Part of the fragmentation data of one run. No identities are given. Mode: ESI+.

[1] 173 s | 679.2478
163.0780 (6%); 329.9411 (6%); 337.1030 (42%); 338.1107 (21%); 339.0170 (6%); 365.1378 (100%); 366.1382 (44%); 469.0710 (7%); 520.0093 (6%); 576.5696 (6%)

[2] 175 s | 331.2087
105.0306 (5%); 149.0576 (100%); 150.0611 (24%); 165.0676 (5%); 171.0109 (5%); 237.0775 (5%); 259.0989 (5%); 306.1986 (5%); 329.2061 (6%); 331.2106 (59%)

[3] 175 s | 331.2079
105.0290 (5%); 149.0582 (100%); 150.0599 (4%); 155.9835 (4%); 239.1114 (5%); 269.9742 (4%); 301.1336 (4%); 307.2281 (4%); 329.1943 (8%); 331.2085 (90%)

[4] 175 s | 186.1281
75.0189 (25%); 107.0476 (8%); 126.0934 (9%); 127.0920 (23%); 145.1027 (15%); 163.1134 (100%); 165.1109 (8%); 181.1204 (18%); 181.9501 (16%); 186.1320 (8%)

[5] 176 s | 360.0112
105.0297 (7%); 149.0147 (10%); 157.0643 (7%); 163.0742 (100%); 164.0818 (32%); 183.1228 (11%); 258.9799 (9%); 313.0807 (9%); 354.0158 (10%); 358.1877 (9%)

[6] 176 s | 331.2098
105.0284 (15%); 149.0570 (100%); 150.0629 (8%); 152.9982 (6%); 171.0102 (5%); 228.9881 (5%); 239.1157 (7%); 262.1327 (5%); 307.2044 (7%); 331.2057 (92%)

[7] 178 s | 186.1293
79.0152 (8%); 93.0315 (8%); 127.0913 (10%); 139.0764 (9%); 145.1017 (25%); 163.1110 (100%); 164.1090 (8%); 181.1225 (45%); 181.9478 (7%); 186.1281 (16%)

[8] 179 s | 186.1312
75.0208 (14%); 79.0136 (14%); 107.0495 (9%); 127.0901 (11%); 163.1130 (100%); 163.9411 (7%); 164.1123 (7%); 165.1111 (9%); 181.1224 (37%); 186.1276 (8%)

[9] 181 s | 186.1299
79.0466 (9%); 105.0303 (8%); 127.0897 (8%); 143.0841 (8%); 145.1011 (59%); 162.8593 (8%); 163.1126 (100%); 175.0342 (9%); 181.1227 (22%); 186.1336 (14%)

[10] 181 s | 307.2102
156.0075 (17%); 156.0739 (100%); 171.0127 (12%); 177.0026 (11%); 218.0228 (15%); 224.1233 (10%); 239.1103 (31%); 245.1030 (16%); 305.1402 (12%); 307.2104 (27%)

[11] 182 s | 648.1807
311.0786 (2%); 333.0159 (3%); 333.0631 (65%); 334.0663 (11%); 335.0621 (13%); 337.1057 (100%); 338.1068 (15%); 339.1042 (3%)

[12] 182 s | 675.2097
333.0608 (42%); 337.1060 (13%); 365.1384 (100%); 366.1412 (26%); 369.1776 (5%); 407.2720 (5%); 465.0982 (5%); 493.9923 (5%); 547.4307 (5%); 673.4152 (5%)

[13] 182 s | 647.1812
149.0551 (2%); 326.0296 (2%); 333.0621 (26%); 334.0602 (8%); 337.1042 (100%); 338.1077 (19%); 485.0571 (2%); 569.1212 (2%); 644.0136 (13%); 645.0234 (8%)

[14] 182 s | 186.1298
75.0203 (18%); 77.0031 (5%); 79.0145 (5%); 107.0482 (10%); 127.0906 (16%); 145.1002 (27%); 147.1115 (5%); 163.1125 (100%); 181.1232 (44%); 186.1311 (8%)

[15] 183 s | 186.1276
79.0153 (21%); 89.0363 (12%); 93.0325 (14%); 127.0924 (14%); 139.0752 (7%); 145.0984 (13%); 163.1147 (100%); 165.1096 (10%); 181.1257 (40%); 186.1272 (26%)

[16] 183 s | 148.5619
105.0304 (100%); 108.9119 (23%)

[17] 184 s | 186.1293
83.0816 (6%); 93.0316 (8%); 121.0647 (5%); 127.0897 (20%); 145.1048 (7%); 151.0738 (5%); 163.1131 (100%); 164.1159 (12%); 181.1219 (36%); 186.1283 (6%)

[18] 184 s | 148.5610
97.0054 (35%); 105.0303 (100%); 126.0612 (24%); 126.9864 (29%); 130.0054 (61%)

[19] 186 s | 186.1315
75.0169 (8%); 79.0167 (7%); 89.0348 (5%); 127.0904 (27%); 145.0981 (10%); 163.1134 (100%); 164.1139 (7%); 165.1068 (6%); 181.1237 (50%); 181.9484 (7%)

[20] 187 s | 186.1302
75.0210 (39%); 97.0289 (8%); 100.0554 (7%); 127.0921 (12%); 145.0994 (30%); 163.1121 (100%); 164.1162 (8%); 181.1216 (28%); 182.9706 (8%); 186.1306 (13%)

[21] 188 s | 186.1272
75.0209 (16%); 77.0011 (5%); 79.0151 (10%); 107.0489 (17%); 127.0897 (21%); 145.1027 (21%); 163.1127 (100%); 164.1152 (13%); 181.1250 (15%); 186.1252 (11%)

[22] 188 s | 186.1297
75.0222 (8%); 93.0331 (5%); 109.0462 (4%); 121.0641 (5%); 127.0907 (22%); 145.1001 (24%); 163.1136 (100%); 164.1165 (13%); 181.1223 (43%); 186.1305 (23%)

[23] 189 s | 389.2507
149.0609 (70%); 178.9724 (70%); 213.0624 (78%); 226.9720 (68%); 243.0925 (92%); 254.9333 (78%); 298.0790 (100%); 310.2274 (89%); 361.0455 (70%); 383.0796 (70%)

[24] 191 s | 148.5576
105.0287 (100%); 132.0769 (31%)

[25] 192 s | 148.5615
104.0029 (18%); 105.0318 (100%); 132.0014 (19%)

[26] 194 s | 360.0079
105.0272 (18%); 143.0900 (9%); 163.0450 (8%); 163.0725 (100%); 183.9234 (9%); 215.0157 (7%); 261.0500 (7%); 264.1424 (8%); 337.6646 (10%); 346.9764 (8%)

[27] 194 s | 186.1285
75.0220 (6%); 79.0127 (4%); 93.0304 (6%); 127.0917 (11%); 135.0799 (4%); 145.1008 (27%); 163.1128 (100%); 164.1182 (4%); 181.1245 (36%); 186.1308 (20%)

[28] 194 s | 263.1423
146.1168 (11%); 158.0494 (16%); 159.0375 (9%); 172.9884 (9%); 183.0844 (9%); 190.0842 (10%); 200.0974 (100%); 201.0959 (10%); 209.1035 (26%); 211.8144 (16%)

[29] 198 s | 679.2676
337.1016 (42%); 338.1182 (6%); 365.1346 (100%); 366.1409 (44%); 366.9244 (7%); 409.0205 (9%); 437.0039 (6%); 453.0529 (7%); 503.0327 (6%); 657.0770 (6%)

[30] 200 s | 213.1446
125.9857 (7%); 131.9245 (7%); 144.0095 (5%); 150.0551 (7%); 151.0632 (5%); 153.0883 (5%); 161.1261 (5%); 177.1957 (8%); 192.0917 (8%); 213.1463 (100%)

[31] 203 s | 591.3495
149.0051 (3%); 219.1113 (3%); 233.1279 (10%); 259.0839 (3%); 278.1908 (100%); 279.1913 (19%); 334.1371 (3%); 393.9577 (3%); 465.0891 (3%); 578.4739 (3%)

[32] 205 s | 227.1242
132.0408 (7%); 149.0576 (7%); 166.9402 (6%); 185.1202 (5%); 186.9547 (5%); 193.1219 (5%); 196.1320 (8%); 205.0938 (5%); 215.0551 (7%); 227.1254 (100%)

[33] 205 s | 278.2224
84.0748 (6%); 91.0497 (11%); 105.0653 (12%); 117.0660 (25%); 155.0820 (8%); 191.0831 (22%); 205.0995 (10%); 218.1082 (7%); 233.1313 (100%); 234.1344 (23%)

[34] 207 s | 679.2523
133.0851 (4%); 245.9158 (4%); 337.1045 (27%); 338.1040 (5%); 339.1096 (9%); 365.1353 (100%); 366.1408 (30%); 411.0503 (4%); 533.0102 (4%); 560.4617 (4%)

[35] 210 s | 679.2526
337.0592 (4%); 337.1059 (68%); 338.1046 (8%); 361.9667 (5%); 365.1350 (100%); 366.1395 (28%); 509.0765 (5%); 551.0378 (5%); 622.0333 (4%); 636.9500 (4%)

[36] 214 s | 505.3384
189.0313 (9%); 260.8741 (11%); 279.0452 (7%); 333.7509 (9%); 401.0057 (8%); 425.0540 (7%); 429.9968 (11%); 443.0475 (8%); 484.1009 (8%); 505.3391 (100%)

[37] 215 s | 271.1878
102.9439 (8%); 105.0271 (8%); 118.9203 (10%); 133.9652 (8%); 201.0781 (9%); 206.0207 (7%); 233.0855 (8%); 243.1012 (6%); 253.1599 (7%); 271.1884 (100%)

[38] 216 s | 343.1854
105.0311 (22%); 163.0716 (100%); 167.0201 (9%); 187.0370 (8%); 199.0717 (15%); 200.9843 (10%); 223.0141 (8%); 249.0027 (10%); 301.0848 (8%); 331.1689 (10%)

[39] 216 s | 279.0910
117.0642 (9%); 149.0241 (13%); 155.0836 (11%); 178.0736 (12%); 191.0850 (15%); 219.0539 (13%); 232.9208 (10%); 233.1403 (11%); 241.0147 (9%); 279.0942 (100%)

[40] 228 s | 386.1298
209.1971 (7%); 229.1053 (12%); 230.1176 (11%); 232.0336 (7%); 304.0005 (8%); 313.0430 (10%); 327.0295 (10%); 341.0176 (9%); 384.3093 (8%); 386.1285 (100%)

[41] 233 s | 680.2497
178.9948 (10%); 186.8618 (10%); 337.1058 (91%); 338.1111 (27%); 340.1255 (9%); 365.1359 (100%); 366.1393 (58%); 495.8114 (11%); 558.7043 (11%); 605.0400 (15%)

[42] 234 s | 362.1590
77.0005 (22%); 163.0725 (100%); 228.0638 (19%); 232.1214 (20%); 251.0434 (17%); 286.0645 (28%); 291.0266 (20%); 321.9246 (25%); 325.2386 (18%); 362.1570 (62%)

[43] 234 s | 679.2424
160.9841 (6%); 336.1213 (23%); 337.1044 (51%); 337.3113 (6%); 338.1112 (8%); 365.1354 (100%); 366.1027 (6%); 366.1406 (34%); 598.7998 (6%); 601.0820 (6%)

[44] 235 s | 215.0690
141.0839 (14%); 162.9903 (18%); 172.9553 (36%); 184.1106 (63%); 190.0458 (12%); 204.0610 (73%); 205.2084 (17%); 206.0656 (20%); 212.1055 (50%); 215.0674 (100%)

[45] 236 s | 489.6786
268.0958 (14%); 269.1001 (3%); 314.0866 (5%); 319.0981 (5%); 328.1024 (15%); 333.1141 (35%); 334.1104 (3%); 342.1179 (85%); 343.1209 (8%); 489.6788 (100%)

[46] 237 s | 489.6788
268.0960 (14%); 269.0989 (3%); 314.0877 (5%); 319.0997 (5%); 328.1019 (18%); 333.1135 (31%); 334.1089 (3%); 342.1170 (79%); 343.1210 (8%); 489.6774 (100%)

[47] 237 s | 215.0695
113.9605 (31%); 137.0311 (19%); 149.9421 (20%); 159.0248 (26%); 173.1323 (19%); 190.0419 (18%); 197.0633 (20%); 200.0307 (21%); 204.0626 (68%); 215.0678 (100%)

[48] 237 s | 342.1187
163.0740 (100%); 281.0533 (9%); 312.6781 (12%); 314.0805 (13%); 319.0819 (12%); 324.3638 (9%); 327.2779 (13%); 328.0992 (14%); 331.0784 (12%); 333.7911 (10%)

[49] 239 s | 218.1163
105.0287 (3%); 162.1064 (3%); 190.0890 (7%); 195.1178 (3%); 195.2467 (5%); 204.0671 (6%); 206.0501 (3%); 215.0219 (4%); 215.0699 (13%); 218.1167 (100%)

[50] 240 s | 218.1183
105.0288 (19%); 162.0988 (13%); 178.9977 (18%); 190.1234 (11%); 193.0093 (21%); 195.0511 (12%); 203.8110 (13%); 206.0705 (11%); 215.0205 (13%); 218.1183 (100%)

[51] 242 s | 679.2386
121.0982 (5%); 304.0512 (6%); 337.1028 (39%); 338.1069 (15%); 365.0858 (5%); 365.1337 (100%); 366.1411 (35%); 384.0555 (5%); 500.0459 (5%); 629.0320 (5%)

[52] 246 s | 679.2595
283.0268 (6%); 302.0916 (7%); 322.0931 (6%); 336.1342 (16%); 337.1035 (71%); 338.1097 (15%); 365.1388 (100%); 366.1415 (19%); 367.1685 (15%); 390.8430 (6%)

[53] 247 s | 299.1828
84.9573 (8%); 95.0786 (8%); 107.0805 (11%); 127.0101 (9%); 216.9487 (8%); 250.0248 (11%); 250.9918 (11%); 267.0602 (9%); 290.9104 (9%); 299.1839 (100%)

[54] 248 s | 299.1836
121.0229 (7%); 193.1232 (6%); 204.0533 (7%); 253.1835 (9%); 257.2519 (7%); 267.0059 (10%); 276.0383 (7%); 283.0117 (6%); 283.1755 (10%); 299.1800 (100%)

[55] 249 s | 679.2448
150.9976 (4%); 302.7450 (4%); 337.1050 (60%); 338.1042 (4%); 364.3785 (5%); 365.1370 (100%); 366.1393 (30%); 367.1435 (12%); 381.0763 (4%); 425.7355 (4%)

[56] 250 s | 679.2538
153.0841 (3%); 337.1048 (53%); 338.1021 (4%); 339.0978 (4%); 339.1294 (4%); 365.1371 (100%); 366.1485 (21%); 554.0496 (4%); 585.7176 (3%); 677.4263 (3%)

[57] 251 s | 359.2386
95.0451 (7%); 105.0291 (9%); 163.0684 (52%); 239.2365 (7%); 262.0271 (6%); 306.7606 (6%); 313.2920 (6%); 315.2339 (6%); 339.2399 (8%); 359.2397 (100%)

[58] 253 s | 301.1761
181.0339 (6%); 215.0172 (6%); 237.1872 (5%); 240.9482 (6%); 241.0987 (6%); 265.2644 (8%); 299.0491 (7%); 299.1768 (23%); 299.2159 (6%); 301.1760 (100%)

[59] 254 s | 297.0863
151.1432 (56%); 175.0737 (40%); 225.0425 (47%); 242.9631 (75%); 265.0168 (49%); 281.0498 (100%); 282.0537 (51%); 283.0336 (74%); 285.3285 (56%); 295.1564 (49%)

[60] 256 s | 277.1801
147.0396 (27%); 149.0239 (11%); 165.0519 (100%); 166.0589 (18%); 203.1058 (22%); 221.1171 (47%); 222.1133 (16%); 233.1284 (17%); 245.1661 (9%); 259.1735 (12%)

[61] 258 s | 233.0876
106.0333 (45%); 125.9623 (58%); 147.1127 (55%); 173.0763 (74%); 196.0233 (82%); 197.0079 (100%); 218.0504 (82%)

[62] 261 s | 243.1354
190.9953 (2%); 220.9960 (2%); 240.9359 (3%); 243.1351 (100%)

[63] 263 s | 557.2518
117.9538 (7%); 217.1053 (7%); 249.0584 (9%); 336.1187 (15%); 337.1023 (100%); 338.1076 (12%); 339.1094 (14%); 371.0969 (9%); 418.9402 (7%); 554.2352 (7%)

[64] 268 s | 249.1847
83.0814 (8%); 95.0828 (8%); 99.0404 (9%); 177.1652 (8%); 193.1201 (45%); 207.9641 (8%); 213.1360 (16%); 218.0765 (12%); 241.0023 (8%); 249.1823 (100%)

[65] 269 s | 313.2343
109.0988 (5%); 138.0600 (6%); 149.0570 (100%); 155.1035 (6%); 187.1159 (6%); 199.0772 (6%); 237.1136 (7%); 268.0941 (15%); 268.2719 (9%); 313.2379 (28%)

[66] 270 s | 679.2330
226.9531 (6%); 291.1635 (7%); 337.0525 (5%); 337.1060 (68%); 338.1127 (6%); 365.1371 (100%); 366.1353 (15%); 392.0366 (6%); 626.4582 (5%); 663.4527 (6%)

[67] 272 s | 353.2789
95.0090 (7%); 111.1175 (6%); 255.1347 (7%); 288.0796 (7%); 313.2838 (16%); 331.3045 (100%); 332.2997 (12%); 332.3270 (8%); 351.3027 (16%); 353.2750 (9%)

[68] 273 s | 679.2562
85.0262 (4%); 240.0791 (5%); 305.1992 (6%); 337.1030 (53%); 338.1074 (10%); 365.1345 (100%); 366.1387 (29%); 413.2177 (5%); 438.1775 (4%); 675.5986 (6%)

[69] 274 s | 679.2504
149.0320 (5%); 169.0381 (4%); 173.0126 (6%); 194.9759 (6%); 337.1035 (73%); 338.1000 (8%); 365.1337 (100%); 366.1447 (29%); 367.1423 (8%); 385.1745 (5%)

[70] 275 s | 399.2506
101.0896 (12%); 184.9581 (11%); 199.0732 (61%); 299.1631 (100%); 367.0014 (15%); 379.3098 (19%); 380.3052 (11%); 397.2854 (10%); 397.3272 (25%); 399.2552 (67%)

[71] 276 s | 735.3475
333.2173 (9%); 337.1191 (8%); 365.1259 (14%); 421.2309 (100%); 422.2332 (25%); 423.2353 (8%); 519.1473 (11%); 567.7244 (9%); 604.0511 (8%); 676.1010 (8%)

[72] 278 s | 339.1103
337.1047 (100%); 339.1105 (10%)

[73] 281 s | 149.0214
121.0262 (13%); 149.0201 (100%)

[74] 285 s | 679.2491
119.0820 (5%); 291.2327 (6%); 337.1060 (45%); 338.0931 (11%); 353.2826 (11%); 364.2434 (5%); 365.1359 (100%); 366.1455 (13%); 495.2717 (6%); 639.2534 (6%)

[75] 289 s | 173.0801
131.9272 (100%); 133.9269 (20%); 148.9625 (28%); 149.9408 (57%)

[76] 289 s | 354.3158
85.0441 (11%); 117.0682 (16%); 131.0849 (24%); 189.1633 (8%); 275.2442 (9%); 295.2779 (8%); 313.2918 (31%); 331.3029 (100%); 332.3108 (11%); 354.3194 (39%)

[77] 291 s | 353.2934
131.0902 (11%); 145.1017 (11%); 147.0819 (14%); 271.2528 (11%); 313.2923 (38%); 331.3002 (100%); 332.3063 (20%); 333.1718 (10%); 351.1982 (13%); 351.2823 (11%)

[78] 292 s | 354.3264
77.0003 (8%); 131.0881 (8%); 147.0833 (13%); 295.2784 (8%); 313.2932 (30%); 331.3017 (100%); 332.3066 (19%); 333.3110 (6%); 349.3096 (14%); 350.3204 (9%)

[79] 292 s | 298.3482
83.0790 (7%); 119.0817 (5%); 133.9904 (10%); 186.2235 (6%); 206.9850 (7%); 243.1759 (7%); 245.1520 (6%); 251.2054 (9%); 258.1530 (8%); 298.3472 (100%)

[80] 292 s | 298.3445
83.0847 (5%); 91.0476 (5%); 125.1243 (4%); 181.1544 (5%); 211.9280 (6%); 228.1629 (5%); 245.1528 (6%); 265.1740 (6%); 283.0189 (7%); 298.3473 (100%)

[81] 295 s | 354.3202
77.0016 (14%); 95.0113 (19%); 117.0687 (14%); 131.0864 (13%); 147.0821 (31%); 295.2872 (18%); 313.2935 (56%); 331.3021 (100%); 332.3068 (36%); 354.3199 (56%)

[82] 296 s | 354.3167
77.0011 (11%); 113.0747 (13%); 131.0842 (11%); 295.2763 (16%); 313.2941 (61%); 314.2901 (10%); 331.3014 (100%); 332.3027 (27%); 333.3020 (22%); 354.3191 (44%)

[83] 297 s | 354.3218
95.0096 (12%); 107.0459 (9%); 131.0835 (21%); 133.0817 (9%); 313.2922 (21%); 314.2947 (9%); 331.3030 (100%); 332.3029 (33%); 349.3149 (17%); 354.3213 (100%)

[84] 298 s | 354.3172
76.9986 (13%); 99.0583 (9%); 129.0706 (20%); 131.0873 (8%); 135.0807 (10%); 151.0805 (9%); 313.2881 (29%); 314.2984 (10%); 331.3042 (100%); 332.3093 (21%)

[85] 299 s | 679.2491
337.1038 (87%); 338.1044 (27%); 339.7341 (7%); 363.2036 (7%); 365.1336 (100%); 366.1409 (45%); 367.1441 (16%); 368.8403 (6%); 405.1874 (6%); 530.8000 (9%)

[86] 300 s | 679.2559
203.9284 (6%); 304.9924 (6%); 337.0535 (6%); 337.1046 (69%); 338.1079 (5%); 359.2701 (5%); 365.1374 (100%); 366.1361 (17%); 367.1441 (6%); 593.1206 (6%)

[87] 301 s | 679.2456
123.0366 (6%); 337.0451 (6%); 337.1067 (50%); 354.6622 (5%); 365.1349 (100%); 366.1407 (21%); 421.3272 (7%); 509.3122 (5%); 514.4062 (5%); 569.6764 (5%)

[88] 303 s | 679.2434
257.2340 (4%); 337.1040 (56%); 338.1118 (6%); 351.6778 (5%); 365.1375 (100%); 366.1389 (18%); 515.4199 (5%); 516.4034 (5%); 645.6338 (4%); 677.4778 (12%)

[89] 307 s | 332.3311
130.0674 (6%); 147.0791 (6%); 149.0591 (55%); 150.0585 (5%); 240.2629 (5%); 241.8546 (8%); 298.1558 (8%); 315.1230 (6%); 315.9193 (6%); 332.3340 (100%)

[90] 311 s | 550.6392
155.0150 (42%); 173.1314 (44%); 223.0614 (99%); 293.0230 (47%); 337.0987 (63%); 355.0760 (96%); 356.7166 (38%); 371.0967 (100%); 531.3190 (37%); 548.0456 (40%)

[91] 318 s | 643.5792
153.0008 (67%); 155.0141 (59%); 197.0559 (51%); 327.2185 (46%); 329.1475 (43%); 391.2872 (71%); 391.3016 (100%); 599.2117 (57%); 626.9517 (43%); 641.5704 (49%)

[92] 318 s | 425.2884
146.9395 (3%); 167.0538 (3%); 211.0559 (3%); 255.0619 (3%); 264.1475 (3%); 273.2663 (2%); 279.1043 (2%); 331.2950 (4%); 423.3120 (3%); 425.2859 (100%)

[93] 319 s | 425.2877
149.0609 (8%); 237.1144 (8%); 249.9132 (6%); 261.1474 (6%); 307.2365 (10%); 312.0705 (8%); 326.2735 (13%); 365.1407 (8%); 400.0134 (7%); 425.2867 (100%)

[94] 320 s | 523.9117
149.0526 (78%); 218.9449 (83%); 243.1294 (81%); 301.0548 (92%); 331.3237 (81%); 365.1346 (75%); 377.7844 (100%); 461.0278 (86%); 492.3037 (89%); 506.1003 (81%)

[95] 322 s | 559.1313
197.0064 (5%); 223.0594 (6%); 268.9995 (5%); 285.0115 (10%); 339.2917 (5%); 357.0723 (15%); 361.0681 (7%); 398.9771 (5%); 556.5166 (5%); 559.1288 (100%)

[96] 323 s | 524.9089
133.0926 (9%); 183.9383 (8%); 265.1480 (9%); 270.2825 (9%); 338.1125 (9%); 366.7668 (12%); 367.2625 (9%); 522.5452 (12%); 522.5947 (100%); 523.2521 (11%)

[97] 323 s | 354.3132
89.0367 (8%); 95.0116 (9%); 117.0709 (7%); 131.0869 (11%); 295.2811 (12%); 313.2937 (45%); 331.3027 (100%); 332.3002 (31%); 349.3106 (9%); 354.3151 (38%)

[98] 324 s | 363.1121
163.0721 (7%); 164.0872 (8%); 179.0015 (8%); 197.0815 (8%); 211.0238 (8%); 314.3020 (6%); 321.2622 (6%); 361.2663 (9%); 361.3627 (8%); 363.1141 (100%)

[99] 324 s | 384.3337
128.1016 (75%); 283.1291 (72%); 310.7733 (69%); 324.3106 (94%); 339.3529 (100%); 346.2983 (69%); 349.2279 (69%); 361.2926 (91%); 367.2670 (78%); 382.3603 (75%)

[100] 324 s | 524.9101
197.0681 (11%); 208.9970 (8%); 301.0608 (9%); 313.2991 (10%); 332.3083 (12%); 367.2767 (8%); 377.2859 (10%); 507.4107 (9%); 522.5996 (100%); 523.1466 (9%)

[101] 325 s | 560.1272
206.0949 (10%); 209.0770 (11%); 225.0535 (8%); 295.0599 (8%); 357.0591 (21%); 358.1130 (10%); 373.0912 (12%); 387.2017 (8%); 460.4120 (11%); 560.1323 (100%)

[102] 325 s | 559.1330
83.0646 (3%); 223.0697 (3%); 225.0583 (4%); 227.0546 (4%); 298.0829 (3%); 355.0984 (3%); 357.0644 (4%); 373.0997 (7%); 374.1018 (4%); 559.1338 (100%)

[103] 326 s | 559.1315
223.0626 (4%); 286.0183 (2%); 355.0681 (5%); 356.0676 (3%); 357.0696 (4%); 373.0993 (6%); 374.1084 (2%); 375.0939 (4%); 557.2897 (2%); 559.1324 (100%)

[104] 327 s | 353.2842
95.0131 (6%); 131.0885 (7%); 147.0813 (11%); 295.2931 (8%); 313.2934 (27%); 314.2979 (12%); 331.3016 (100%); 332.3028 (25%); 333.3068 (9%); 349.3148 (17%)

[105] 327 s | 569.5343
236.0627 (7%); 317.2499 (7%); 325.8940 (7%); 337.1342 (8%); 367.2158 (7%); 370.7700 (7%); 379.2598 (7%); 441.3024 (8%); 566.1641 (6%); 569.5276 (100%)

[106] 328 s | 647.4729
152.9996 (6%); 212.0960 (4%); 215.0073 (5%); 309.1019 (5%); 337.1048 (100%); 338.1095 (24%); 391.3039 (5%); 644.5938 (11%); 645.5922 (10%); 647.4688 (20%)

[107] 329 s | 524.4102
124.0781 (9%); 249.1556 (10%); 267.0167 (12%); 269.0014 (9%); 331.3036 (16%); 477.2675 (9%); 521.2690 (12%); 521.3309 (9%); 522.2867 (14%); 522.5966 (100%)

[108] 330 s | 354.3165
77.0000 (30%); 117.0709 (24%); 135.0809 (11%); 147.0801 (9%); 313.2908 (41%); 331.3030 (100%); 332.3156 (15%); 349.3138 (16%); 350.3149 (10%); 354.3192 (45%)

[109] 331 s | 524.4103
268.9885 (8%); 313.3155 (8%); 333.3062 (13%); 337.0996 (8%); 403.2338 (11%); 481.2899 (8%); 485.0710 (8%); 522.5994 (100%); 522.6557 (8%); 522.9100 (15%)

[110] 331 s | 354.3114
117.0699 (16%); 145.1029 (13%); 147.0808 (14%); 295.2810 (11%); 313.2880 (30%); 314.2937 (15%); 331.3045 (100%); 332.3060 (44%); 333.3123 (13%); 350.3222 (14%)

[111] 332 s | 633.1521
188.0992 (9%); 223.0644 (10%); 306.2743 (10%); 345.0739 (9%); 356.0661 (9%); 357.0648 (14%); 371.1140 (12%); 372.1092 (9%); 373.0954 (11%); 633.1472 (100%)

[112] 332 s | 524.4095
133.0936 (10%); 181.0563 (10%); 287.1512 (12%); 321.0979 (11%); 331.3024 (18%); 377.2806 (12%); 377.7580 (11%); 454.3934 (11%); 522.5963 (100%); 522.8513 (11%)

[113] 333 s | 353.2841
77.0032 (8%); 79.0148 (6%); 117.0712 (7%); 121.0620 (6%); 131.0857 (13%); 313.2920 (29%); 314.2898 (8%); 331.3009 (100%); 332.3045 (19%); 349.3155 (13%)

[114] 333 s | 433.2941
197.0073 (57%); 197.0399 (39%); 198.9901 (63%); 212.9779 (46%); 213.0057 (40%); 267.0902 (100%); 281.1048 (40%); 283.0898 (42%); 351.1919 (73%); 409.2644 (40%)

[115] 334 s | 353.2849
77.0007 (8%); 95.0091 (20%); 97.0992 (9%); 117.0663 (14%); 295.2836 (19%); 313.2911 (22%); 331.3021 (100%); 332.3051 (11%); 333.1551 (10%); 351.1790 (9%)

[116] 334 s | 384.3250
174.9515 (3%); 206.0444 (3%); 257.1446 (3%); 273.0360 (4%); 287.1178 (3%); 324.3380 (3%); 331.1911 (3%); 338.3221 (3%); 382.2964 (4%); 384.3294 (100%)

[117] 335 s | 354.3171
75.0196 (11%); 76.9994 (8%); 147.0797 (11%); 313.2933 (33%); 314.2920 (10%); 331.3029 (100%); 332.3030 (24%); 349.3138 (12%); 350.3145 (11%); 354.3175 (43%)

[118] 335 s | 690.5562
209.0805 (17%); 313.2926 (13%); 331.3026 (59%); 523.4044 (17%); 523.9210 (16%); 524.4074 (100%); 524.9094 (65%); 525.4108 (25%); 525.9084 (37%); 687.3408 (20%)

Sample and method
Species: Homo sapiens
Instrument: maXis
Run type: standard
Study: DrugMetabolism
